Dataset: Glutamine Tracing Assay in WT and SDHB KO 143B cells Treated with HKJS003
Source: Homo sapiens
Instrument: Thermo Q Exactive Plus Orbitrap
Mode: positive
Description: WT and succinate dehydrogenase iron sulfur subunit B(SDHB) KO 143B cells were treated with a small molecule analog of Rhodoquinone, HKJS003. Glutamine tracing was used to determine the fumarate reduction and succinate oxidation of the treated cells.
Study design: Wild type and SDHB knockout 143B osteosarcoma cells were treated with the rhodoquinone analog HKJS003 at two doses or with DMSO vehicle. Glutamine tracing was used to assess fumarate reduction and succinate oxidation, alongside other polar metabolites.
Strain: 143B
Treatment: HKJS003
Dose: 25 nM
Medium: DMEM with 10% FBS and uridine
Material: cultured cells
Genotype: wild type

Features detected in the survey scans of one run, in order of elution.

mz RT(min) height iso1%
271.166 5.54 3.6e5 -
121.081 5.54 2.9e5 -
241.080 5.54 2.0e5 -
198.087 5.54 1.4e5 -
163.073 5.54 1.0e5 -
212.054 5.54 7.8e4 -
128.082 5.54 7.0e4 -
181.122 5.54 7.0e4 -
286.046 5.54 6.8e4 -
164.107 5.54 5.9e4 -
164.120 5.54 4.9e4 -
232.169 5.54 4.5e4 -
219.098 5.57 3.9e5 -
162.076 5.57 1.3e5 -
135.067 5.57 1.0e5 -
247.093 5.57 8.3e4 -
146.154 5.57 7.1e4 -
263.061 5.57 5.9e4 -
140.126 5.57 5.6e4 -
202.119 5.57 4.5e4 -
261.088 5.57 3.8e4 -
306.060 5.59 1.2e5 -
179.100 5.59 8.9e4 -
266.062 5.59 7.2e4 -
88.058 5.59 6.0e4 -
166.083 5.59 5.6e4 -
229.118 5.59 4.4e4 -
120.084 5.59 3.8e4 -
74.101 5.59 3.6e4 -
270.072 5.61 3.2e5 -
208.098 5.61 2.8e5 -
247.087 5.61 2.5e5 -
177.090 5.61 1.9e5 -
268.104 5.61 1.2e5 -
370.233 5.61 9.4e4 -
135.060 5.61 9.0e4 -
174.014 5.61 8.4e4 -
213.149 5.61 6.2e4 -
221.054 5.61 4.8e4 -
290.086 5.64 2.7e5 -
180.028 5.64 2.0e5 -
140.037 5.64 1.3e5 -
174.127 5.64 1.3e5 -
239.106 5.64 1.3e5 -
105.045 5.64 1.1e5 -
145.050 5.64 7.9e4 -
187.108 5.64 6.6e4 -
103.087 5.64 6.3e4 -
137.082 5.64 5.7e4 -
200.165 5.64 5.1e4 -
236.164 5.64 4.3e4 -
85.029 5.66 2.9e5 -
132.109 5.66 1.7e5 -
236.124 5.66 1.4e5 -
205.120 5.66 1.0e5 -
200.049 5.66 4.7e4 -
80.050 5.69 3.6e5 -
357.203 5.69 1.3e5 -
193.095 5.69 1.2e5 -
97.065 5.69 6.4e4 -
213.094 5.69 6.4e4 -
377.326 5.69 5.9e4 -
100.040 5.69 4.9e4 -
118.082 5.71 3.4e5 -
307.044 5.71 3.1e5 -
139.040 5.71 1.3e5 -
269.088 5.71 1.1e5 -
138.103 5.71 7.0e4 -
110.097 5.71 6.3e4 -
468.389 5.71 5.6e4 -
191.129 5.71 5.1e4 -
272.070 5.71 4.1e4 -
294.061 5.73 1.3e5 -
286.238 5.73 8.2e4 -
115.076 5.73 8.2e4 -
130.164 5.73 8.0e4 -
82.066 5.73 7.5e4 -
106.087 5.73 7.4e4 -
118.071 5.73 7.3e4 -
169.134 5.73 6.9e4 -
206.190 5.73 6.3e4 -
247.004 5.73 6.1e4 -
137.071 5.73 5.7e4 -
746.605 5.73 5.5e4 -
240.142 5.73 4.5e4 -
119.084 5.76 3.5e5 -
150.064 5.76 2.6e5 -
172.040 5.76 2.3e5 -
132.096 5.76 2.2e5 -
79.042 5.76 1.7e5 -
132.113 5.76 1.4e5 -
300.121 5.76 1.2e5 -
84.045 5.76 1.0e5 -
105.037 5.76 8.6e4 -
105.001 5.76 8.6e4 -
139.988 5.76 7.9e4 -
786.601 5.76 7.0e4 -
150.045 5.76 7.0e4 -
154.123 5.76 6.6e4 -
158.157 5.76 6.2e4 -
368.425 5.76 6.1e4 -
285.120 5.76 6.1e4 -
215.158 5.76 4.5e4 -
223.169 5.76 4.5e4 -
140.068 5.78 2.0e5 -
140.986 5.78 1.1e5 -
610.184 5.78 8.6e4 55
253.129 5.78 8.3e4 -
132.056 5.78 7.7e4 -
377.011 5.78 7.0e4 -
219.080 5.78 6.7e4 -
191.085 5.78 5.9e4 -
209.069 5.78 5.8e4 -
100.022 5.78 5.6e4 -
170.129 5.78 4.5e4 -
163.098 5.78 4.3e4 -
127.073 5.80 1.3e5 -
261.121 5.80 1.1e5 -
105.050 5.80 8.0e4 -
280.139 5.80 7.6e4 -
334.093 5.80 7.5e4 -
127.123 5.80 6.5e4 -
152.107 5.80 6.0e4 -
121.102 5.80 4.3e4 -
439.382 5.80 3.4e4 -
118.066 5.83 3.0e5 -
144.081 5.83 2.4e5 -
134.031 5.83 1.2e5 -
118.104 5.83 1.1e5 -
258.108 5.83 8.6e4 -
365.055 5.83 6.2e4 -
355.029 5.83 5.5e4 -
160.076 5.83 4.1e4 -
178.074 5.85 3.4e5 -
189.087 5.85 2.3e5 -
243.053 5.85 2.0e5 -
151.058 5.85 1.9e5 -
132.081 5.85 1.9e5 -
130.050 5.85 1.7e5 -
211.069 5.85 1.2e5 -
170.060 5.85 1.1e5 -
118.075 5.85 9.8e4 -
118.073 5.85 9.7e4 -
195.095 5.85 8.3e4 -
85.011 5.85 8.2e4 -
129.066 5.85 7.3e4 -
118.128 5.85 7.1e4 -
206.095 5.85 6.9e4 -
286.661 5.85 6.0e4 -
190.050 5.85 5.0e4 -
167.016 5.85 4.3e4 -
420.094 5.88 6.9e4 -
321.079 5.88 6.1e4 -
265.035 5.88 5.7e4 -
213.054 5.88 5.1e4 -
217.077 5.88 4.9e4 -
143.073 5.88 4.6e4 -
280.162 5.88 4.5e4 -
405.110 5.88 4.1e4 -
234.054 5.90 1.0e5 -
105.045 5.90 9.3e4 -
131.156 5.90 4.8e4 -
343.061 5.90 4.1e4 -
166.108 5.90 4.0e4 -
108.057 5.90 3.2e4 -
253.119 5.92 7.8e4 -
144.175 5.92 6.1e4 -
254.081 5.92 5.5e4 -
172.060 5.92 5.2e4 -
151.087 5.92 4.8e4 -
176.038 5.92 4.6e4 -
156.042 5.95 1.2e5 -
227.064 5.95 7.3e4 -
241.216 5.95 4.3e4 -
134.118 5.95 3.7e4 -
200.165 5.95 3.4e4 -
212.106 5.95 3.3e4 -
234.015 5.97 8.5e4 -
405.200 5.97 6.3e4 -
180.102 5.97 5.3e4 -
188.128 5.97 4.9e4 -
72.045 5.97 4.9e4 -
184.133 5.97 3.1e4 -
192.024 6.00 2.3e5 -
222.112 6.00 5.3e4 -
132.166 6.00 5.0e4 -
191.129 6.00 4.4e4 -
251.185 6.00 4.2e4 -
155.082 6.00 3.5e4 -
186.149 6.02 6.4e4 -
167.093 6.02 5.0e4 -
336.311 6.02 3.3e4 -
137.108 6.02 3.2e4 -
702.536 6.02 3.1e4 -
205.082 6.02 3.1e4 -
121.040 6.04 1.4e5 -
115.070 6.04 5.5e4 -
267.078 6.04 5.1e4 -
102.067 6.04 4.9e4 -
117.066 6.04 4.5e4 -
131.165 6.04 4.3e4 -
168.113 6.04 4.3e4 -
313.176 6.04 3.8e4 -
156.113 6.04 3.7e4 -
522.598 6.04 3.7e4 -
93.045 6.07 7.1e4 -
322.187 6.07 5.8e4 -
237.087 6.07 5.8e4 -
160.108 6.07 5.0e4 -
174.113 6.07 4.7e4 -
207.998 6.07 3.2e4 -
149.096 6.07 3.1e4 -
138.055 6.09 2.3e5 -
282.049 6.09 1.2e5 -
100.051 6.09 8.7e4 -
271.133 6.09 8.3e4 -
97.040 6.09 5.2e4 -
119.016 6.09 4.5e4 -
269.248 6.09 4.3e4 -
160.097 6.09 3.6e4 -
171.102 6.09 3.1e4 -
108.057 6.09 2.5e4 -
178.086 6.12 1.5e5 -
267.072 6.12 1.3e5 -
170.081 6.12 1.1e5 -
245.090 6.12 9.6e4 -
228.098 6.12 8.1e4 -
163.133 6.12 6.5e4 -
184.072 6.12 6.4e4 -
121.088 6.12 5.2e4 -
169.097 6.12 5.0e4 -
120.066 6.12 3.5e4 -
162.113 6.12 3.4e4 -
123.117 6.12 2.9e4 -
468.390 6.12 2.8e4 -
113.048 6.14 2.6e5 -
223.169 6.14 4.5e4 -
288.057 6.14 3.4e4 -
186.061 6.14 2.8e4 -
150.078 6.16 9.9e4 -
105.045 6.16 8.1e4 -
255.195 6.16 4.7e4 -
140.959 6.16 3.3e4 -
160.902 6.16 3.1e4 -
160.133 6.16 2.9e4 -
183.138 6.16 2.3e4 -
157.061 6.19 7.8e4 -
337.144 6.19 3.5e4 -
168.066 6.19 2.9e4 -
105.070 6.19 2.8e4 -
166.046 6.19 2.2e4 -
152.082 6.21 5.7e4 -
168.077 6.21 5.5e4 -
205.118 6.21 5.0e4 -
198.017 6.21 4.8e4 -
166.975 6.21 4.6e4 -
120.973 6.21 4.6e4 -
279.102 6.21 3.3e4 -
156.991 6.24 3.1e5 -
144.928 6.24 2.4e5 -
170.118 6.24 1.8e5 -
94.046 6.24 6.9e4 -
124.044 6.24 5.7e4 -
234.918 6.24 4.5e4 -
168.102 6.24 3.6e4 -
107.071 6.24 3.3e4 -
84.056 6.24 3.1e4 -
202.144 6.24 2.9e4 -
182.048 6.26 1.4e5 -
194.048 6.26 1.1e5 -
122.007 6.26 7.4e4 -
130.155 6.26 5.7e4 -
168.946 6.26 5.4e4 -
301.142 6.26 4.1e4 -
234.222 6.26 3.7e4 -
536.374 6.26 3.6e4 -
226.012 6.26 3.3e4 -
275.091 6.26 3.3e4 -
165.071 6.26 3.3e4 -
130.164 6.29 7.8e4 -
141.051 6.29 7.4e4 -
212.033 6.29 5.9e4 -
204.135 6.31 2.8e5 12
187.108 6.31 2.4e5 16
193.122 6.31 9.5e4 -
105.045 6.31 7.4e4 -
186.944 6.31 6.2e4 -
188.105 6.31 6.0e4 -
194.067 6.31 4.8e4 -
82.014 6.31 3.7e4 -
163.076 6.31 3.5e4 -
238.012 6.31 3.3e4 -
162.113 6.31 3.3e4 -
135.081 6.31 2.9e4 -
192.125 6.33 6.3e4 -
78.956 6.33 5.3e4 -
367.144 6.33 3.7e4 -
84.064 6.33 2.9e4 -
74.024 6.33 2.8e4 -
168.123 6.36 6.0e4 -
198.149 6.36 3.5e4 -
229.236 6.36 3.4e4 -
182.118 6.36 2.6e4 -
148.097 6.38 3.2e5 -
216.049 6.38 7.2e4 -
220.041 6.38 6.1e4 -
107.086 6.38 4.6e4 -
164.930 6.38 4.1e4 -
150.055 6.38 3.7e4 -
180.045 6.38 3.7e4 -
221.075 6.41 1.3e5 -
288.228 6.41 8.2e4 -
164.144 6.41 4.9e4 -
341.182 6.41 4.7e4 -
475.321 6.41 4.5e4 -
319.109 6.41 4.2e4 -
267.059 6.41 3.7e4 -
245.076 6.43 2.4e5 -
127.050 6.43 1.9e5 -
258.072 6.43 1.3e5 -
204.087 6.43 8.6e4 -
198.124 6.43 8.2e4 -
257.075 6.43 7.8e4 -
123.081 6.43 6.3e4 -
186.076 6.43 4.5e4 -
377.229 6.43 4.5e4 -
251.201 6.43 3.6e4 -
133.080 6.43 3.1e4 -
95.061 6.45 3.6e5 -
118.082 6.45 2.2e5 -
105.045 6.45 7.4e4 -
174.039 6.45 7.1e4 -
143.118 6.45 7.0e4 -
238.086 6.45 6.7e4 -
105.074 6.45 6.5e4 -
87.056 6.45 5.8e4 -
175.023 6.45 4.5e4 -
250.180 6.45 4.3e4 -
658.510 6.45 4.2e4 -
217.068 6.45 4.1e4 -
81.070 6.45 4.1e4 -
315.172 6.45 3.9e4 -
380.337 6.45 3.8e4 -
247.083 6.45 3.2e4 -
320.143 6.48 2.0e5 -
222.117 6.48 1.1e5 -
89.108 6.48 8.0e4 -
396.196 6.48 7.1e4 -
194.103 6.48 6.9e4 -
260.053 6.48 6.6e4 -
212.106 6.48 4.9e4 -
313.176 6.48 4.3e4 -
336.311 6.48 3.3e4 -
153.077 6.48 3.3e4 -
268.015 6.48 3.3e4 -
374.214 6.50 1.5e5 -
202.043 6.50 1.5e5 -
301.111 6.50 1.3e5 -
257.124 6.50 1.1e5 -
256.059 6.50 1.0e5 -
418.178 6.50 7.3e4 -
373.138 6.50 6.9e4 -
203.077 6.50 6.1e4 -
314.139 6.50 6.1e4 -
341.104 6.50 5.4e4 -
136.112 6.50 5.2e4 -
178.024 6.50 5.2e4 -
198.113 6.50 4.4e4 -
126.077 6.50 4.4e4 -
236.165 6.50 3.8e4 -
222.135 6.50 3.8e4 -
169.097 6.50 3.7e4 -
375.211 6.50 2.9e4 -
222.109 6.53 2.2e5 -
298.161 6.53 1.9e5 -
140.068 6.53 1.4e5 -
313.067 6.53 9.8e4 -
291.085 6.53 8.1e4 -
196.064 6.53 7.8e4 -
163.047 6.53 6.7e4 -
263.134 6.53 6.6e4 -
356.218 6.53 6.0e4 -
314.065 6.53 5.7e4 -
126.055 6.53 5.0e4 -
420.332 6.53 4.8e4 -
261.145 6.53 4.6e4 -
336.120 6.53 4.2e4 -
611.186 6.53 3.8e4 -
186.185 6.53 3.1e4 -
288.203 6.55 3.4e5 12
118.090 6.55 2.9e5 -
194.085 6.55 1.3e5 -
141.114 6.55 1.2e5 -
118.092 6.55 1.2e5 -
217.118 6.55 1.1e5 -
270.145 6.55 7.1e4 -
198.975 6.55 4.6e4 -
154.134 6.55 4.1e4 -
310.176 6.55 3.8e4 -
168.102 6.55 3.0e4 -
